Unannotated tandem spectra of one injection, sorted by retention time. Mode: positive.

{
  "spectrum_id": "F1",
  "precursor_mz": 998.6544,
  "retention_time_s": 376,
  "ions": [[216.0611, 3.00], [322.3089, 4.57], [353.3046, 46.85], [354.3065, 12.73], [433.2735, 3.36], [476.3121, 7.43], [494.3242, 100.00], [495.3276, 20.23], [496.3326, 4.48]]
}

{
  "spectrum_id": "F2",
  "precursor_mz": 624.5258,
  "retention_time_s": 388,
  "ions": [[323.2549, 100.00], [324.2586, 17.32], [325.2619, 2.07], [540.0057, 3.78], [622.0287, 68.21]]
}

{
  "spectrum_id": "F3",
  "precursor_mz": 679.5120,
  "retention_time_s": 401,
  "ions": [[184.0693, 2.25], [321.2391, 18.84], [322.2393, 4.12], [381.2601, 100.00], [382.2656, 24.96], [383.2695, 2.71], [619.3541, 2.11], [677.4409, 4.17]]
}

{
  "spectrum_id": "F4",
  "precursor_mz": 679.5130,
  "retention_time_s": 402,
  "ions": [[184.0717, 2.13], [321.2376, 18.30], [322.2419, 6.26], [381.2612, 100.00], [382.2616, 25.29], [383.2644, 4.49], [440.2857, 2.16], [499.3064, 2.55], [559.3270, 2.94], [676.4670, 2.70], [677.3956, 2.01], [677.5649, 3.53]]
}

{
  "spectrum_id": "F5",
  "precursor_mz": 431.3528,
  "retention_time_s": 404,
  "ions": [[83.0788, 3.71], [109.0992, 4.57], [123.0813, 8.43], [125.0934, 3.86], [135.1153, 6.43], [143.1054, 5.43], [151.0732, 59.42], [152.0806, 4.28], [155.1028, 7.00], [159.1162, 3.57], [165.0872, 5.00], [179.1655, 3.71], [191.1059, 6.57], [203.0993, 4.57], [205.1272, 5.57], [221.1043, 7.29], [231.1359, 7.00], [286.2444, 6.14], [302.2328, 4.28], [329.7079, 4.43], [344.1566, 5.00], [349.2564, 5.00], [385.3092, 3.57], [413.3358, 8.43], [429.2644, 5.14], [429.3268, 4.00], [429.3807, 4.86], [431.3535, 100.00]]
}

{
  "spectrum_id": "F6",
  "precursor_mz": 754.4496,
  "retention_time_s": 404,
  "ions": [[133.0783, 18.87], [133.0992, 11.32], [157.1205, 23.83], [161.1303, 17.46], [175.1503, 11.32], [187.1529, 14.62], [381.2588, 38.70], [393.2755, 26.65], [451.3090, 14.86], [453.2949, 64.86], [454.2950, 12.03], [513.3192, 54.99], [514.3199, 16.98], [573.3448, 80.70], [631.3776, 14.62], [633.3639, 38.92], [634.3621, 52.12], [635.3849, 12.03], [691.4073, 48.84], [692.3991, 12.97], [693.3817, 100.00], [694.3892, 23.36], [695.3926, 13.68], [750.4855, 19.82], [751.4292, 70.53], [751.4923, 38.92], [752.4246, 59.23], [752.5037, 18.63]]
}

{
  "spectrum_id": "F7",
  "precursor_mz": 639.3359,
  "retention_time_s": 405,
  "ions": [[85.0231, 5.32], [89.0603, 8.82], [107.0837, 7.78], [124.0813, 8.30], [145.1040, 6.74], [156.0923, 4.67], [159.1187, 11.54], [165.0933, 5.19], [177.1122, 6.10], [210.1263, 5.32], [211.1310, 4.93], [255.2085, 5.58], [257.2226, 17.13], [403.3048, 4.67], [459.2845, 15.17], [484.3306, 6.23], [519.3001, 5.71], [519.3501, 5.06], [520.2946, 5.19], [578.3408, 6.62], [579.3059, 9.08], [579.3665, 6.74], [580.3457, 10.12], [602.3865, 6.23], [624.8605, 5.06], [637.3649, 28.15], [637.7213, 5.06], [639.3391, 100.00]]
}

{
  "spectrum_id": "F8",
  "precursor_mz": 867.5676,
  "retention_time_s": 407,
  "ions": [[95.0833, 2.35], [97.1029, 2.35], [131.0820, 2.49], [133.0867, 8.11], [147.0831, 4.20], [165.0833, 3.13], [177.1134, 4.13], [204.1747, 2.78], [255.2328, 10.46], [256.2352, 5.20], [257.2463, 3.20], [291.2365, 2.99], [300.2450, 2.35], [432.0537, 2.42], [432.1419, 2.56], [590.5560, 2.56], [629.3524, 2.71], [688.6996, 3.20], [689.3951, 2.92], [747.3609, 2.42], [766.9728, 2.99], [798.1124, 3.13], [809.4546, 2.56], [864.5400, 2.49], [864.9958, 3.06], [865.5317, 4.98], [866.0340, 2.42], [867.5679, 100.00]]
}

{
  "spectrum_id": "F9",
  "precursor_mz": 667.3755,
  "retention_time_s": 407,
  "ions": [[133.0851, 3.43], [133.1058, 2.84], [173.1334, 2.68], [177.1101, 4.45], [201.1671, 2.52], [221.1317, 3.65], [285.2610, 2.90], [352.1703, 2.95], [368.2706, 3.49], [427.2791, 8.63], [428.2917, 2.52], [485.3284, 3.22], [487.3043, 7.67], [488.3070, 4.82], [545.3433, 4.56], [547.3195, 12.87], [548.3306, 6.92], [603.3652, 2.63], [605.3619, 6.01], [606.3751, 4.24], [607.3415, 30.98], [607.4084, 2.63], [608.3500, 9.55], [664.3879, 3.27], [664.4621, 5.74], [664.5534, 2.68], [665.3907, 19.25], [667.3692, 100.00]]
}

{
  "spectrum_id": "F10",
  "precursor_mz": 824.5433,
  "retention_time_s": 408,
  "ions": [[79.0531, 2.76], [96.0848, 2.61], [133.0857, 4.77], [143.0873, 3.58], [157.0977, 3.05], [183.1178, 3.50], [255.2374, 3.50], [275.0464, 2.76], [278.7249, 3.58], [426.2607, 3.20], [464.3199, 4.02], [469.3291, 4.55], [539.3719, 2.76], [583.3213, 4.40], [596.3434, 3.43], [644.3634, 4.40], [677.4970, 2.76], [705.4184, 3.13], [763.3447, 2.76], [767.4321, 2.98], [820.5031, 4.47], [820.5903, 4.25], [821.4447, 3.35], [821.4967, 5.06], [822.3983, 3.20], [822.4984, 5.59], [823.0065, 4.69], [824.5446, 100.00]]
}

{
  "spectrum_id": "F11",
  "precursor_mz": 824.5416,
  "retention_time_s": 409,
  "ions": [[87.0459, 2.62], [89.0597, 5.94], [105.0700, 2.88], [133.0944, 3.07], [146.0958, 3.07], [149.1306, 3.20], [175.1470, 2.62], [177.1100, 5.30], [210.1167, 3.45], [221.1342, 2.36], [255.2363, 3.96], [259.8599, 2.30], [271.2130, 3.70], [291.2285, 4.15], [335.2491, 2.62], [595.3342, 2.88], [596.3418, 3.64], [703.3727, 3.39], [752.4564, 2.56], [763.4044, 3.20], [765.3898, 2.30], [765.4288, 2.30], [815.4930, 2.81], [821.5184, 3.51], [821.6186, 2.68], [822.0428, 3.20], [822.5029, 2.30], [824.5426, 100.00]]
}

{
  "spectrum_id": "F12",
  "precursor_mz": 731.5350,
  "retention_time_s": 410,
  "ions": [[89.0588, 6.68], [95.0849, 2.23], [107.0823, 3.17], [155.0583, 2.27], [159.1141, 2.46], [163.1460, 3.32], [177.1141, 6.54], [178.1071, 2.18], [189.1639, 2.37], [255.2322, 100.00], [256.2361, 13.40], [257.2410, 3.36], [436.3077, 2.70], [491.3437, 2.84], [611.3753, 4.69], [702.3257, 2.51], [713.5038, 5.50], [714.5085, 2.27], [720.4197, 2.18], [727.4225, 2.37], [728.3853, 2.23], [728.4437, 4.74], [729.4248, 2.51], [731.5414, 15.39]]
}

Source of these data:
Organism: Homo sapiens
Acquired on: maXis impact HD
Sample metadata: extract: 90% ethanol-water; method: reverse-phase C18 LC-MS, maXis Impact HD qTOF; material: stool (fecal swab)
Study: American Gut Phase 1 - Metabolomics
